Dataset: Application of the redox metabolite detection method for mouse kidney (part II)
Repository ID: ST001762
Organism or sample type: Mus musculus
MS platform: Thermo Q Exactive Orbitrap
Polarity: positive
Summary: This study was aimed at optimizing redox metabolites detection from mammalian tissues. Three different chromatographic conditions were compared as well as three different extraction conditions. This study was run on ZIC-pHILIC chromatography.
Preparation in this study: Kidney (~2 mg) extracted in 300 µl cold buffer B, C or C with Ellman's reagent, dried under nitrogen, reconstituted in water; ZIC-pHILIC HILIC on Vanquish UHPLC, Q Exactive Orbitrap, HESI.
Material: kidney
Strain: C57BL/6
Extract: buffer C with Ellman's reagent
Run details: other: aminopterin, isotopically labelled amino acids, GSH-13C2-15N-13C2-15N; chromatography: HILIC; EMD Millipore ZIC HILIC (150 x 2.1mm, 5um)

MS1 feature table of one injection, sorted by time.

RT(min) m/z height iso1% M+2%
9.62 439.142 3.5e5 - -
9.62 338.182 2.0e5 - -
9.62 228.111 1.9e5 - -
9.62 310.176 1.9e5 - -
9.62 186.016 1.7e5 - -
9.62 226.084 1.5e5 - -
9.62 204.018 1.4e5 - -
9.62 413.116 1.3e5 - -
9.62 461.190 1.3e5 - -
9.62 234.077 1.1e5 - -
9.62 537.166 1.1e5 - -
9.62 335.181 9.6e4 - -
9.64 170.042 1.1e6 - -
9.64 288.119 8.8e5 - -
9.64 87.044 5.2e5 - -
9.64 261.155 4.9e5 - -
9.64 194.085 4.2e5 - -
9.64 333.165 3.9e5 - -
9.64 299.179 3.6e5 - -
9.64 440.199 3.4e5 - -
9.64 288.105 3.4e5 - -
9.64 822.308 3.3e5 - -
9.64 289.175 3.1e5 - -
9.64 285.090 3.1e5 - -
9.64 148.047 3.1e5 - -
9.64 568.184 2.8e5 - -
9.64 148.049 2.6e5 - -
9.64 240.604 2.5e5 - -
9.64 320.145 2.4e5 - -
9.64 219.195 2.3e5 - -
9.64 163.075 2.2e5 - -
9.64 734.569 1.9e5 - -
9.64 374.203 1.6e5 - -
9.64 592.106 1.6e5 - -
9.64 359.156 1.5e5 - -
9.64 361.182 1.5e5 - -
9.64 126.055 1.2e5 - -
9.64 359.203 1.1e5 - -
9.64 73.064 1.0e5 - -
9.67 149.057 1.3e6 - -
9.67 548.142 1.2e6 20 -
9.67 266.123 8.5e5 - -
9.67 116.107 8.0e5 - -
9.67 570.124 7.3e5 - -
9.67 301.150 7.1e5 - -
9.67 254.019 6.8e5 - -
9.67 154.074 6.4e5 - -
9.67 314.182 5.6e5 - -
9.67 331.111 5.6e5 - -
9.67 152.049 5.5e5 - -
9.67 168.044 5.1e5 - -
9.67 347.156 5.1e5 - -
9.67 113.000 4.9e5 - -
9.67 703.575 4.7e5 54 -
9.67 347.085 4.6e5 - -
9.67 408.162 4.2e5 - -
9.67 471.104 4.1e5 - -
9.67 255.134 3.7e5 - -
9.67 260.027 3.5e5 - -
9.67 161.128 3.2e5 - -
9.67 458.213 2.9e5 - -
9.67 227.034 2.9e5 - -
9.67 132.054 2.4e5 - -
9.67 450.140 2.0e5 - -
9.67 731.164 2.0e5 - -
9.67 118.055 2.0e5 - -
9.67 337.089 1.9e5 - -
9.67 763.229 1.8e5 - -
9.67 195.122 1.8e5 - -
9.67 447.347 1.7e5 - -
9.67 365.155 1.6e5 - -
9.67 302.171 1.4e5 - -
9.67 331.161 1.2e5 - -
9.69 453.101 1.1e6 - -
9.69 333.116 8.5e5 - -
9.69 329.148 7.1e5 - -
9.69 562.095 5.2e5 - -
9.69 311.160 3.9e5 - -
9.69 668.156 2.6e5 - -
9.69 359.192 1.5e5 - -
9.69 299.171 1.5e5 - -
9.69 277.175 1.5e5 - -
9.69 399.250 1.4e5 - -
9.69 441.234 1.4e5 - -
9.69 427.219 1.3e5 - -
9.69 327.155 1.3e5 - -
9.71 101.035 7.0e5 - -
9.71 131.034 4.9e5 - -
9.71 524.185 2.8e5 - -
9.71 426.183 2.2e5 - -
9.71 85.028 2.2e5 - -
9.71 646.175 2.2e5 - -
9.71 319.161 1.2e5 - -
9.71 401.063 1.1e5 - -
9.74 222.079 6.0e5 - -
9.74 320.036 5.2e5 - -
9.74 130.061 4.6e5 - -
9.74 176.055 4.0e5 - -
9.74 195.102 1.7e5 - -
9.74 138.055 1.5e5 - -
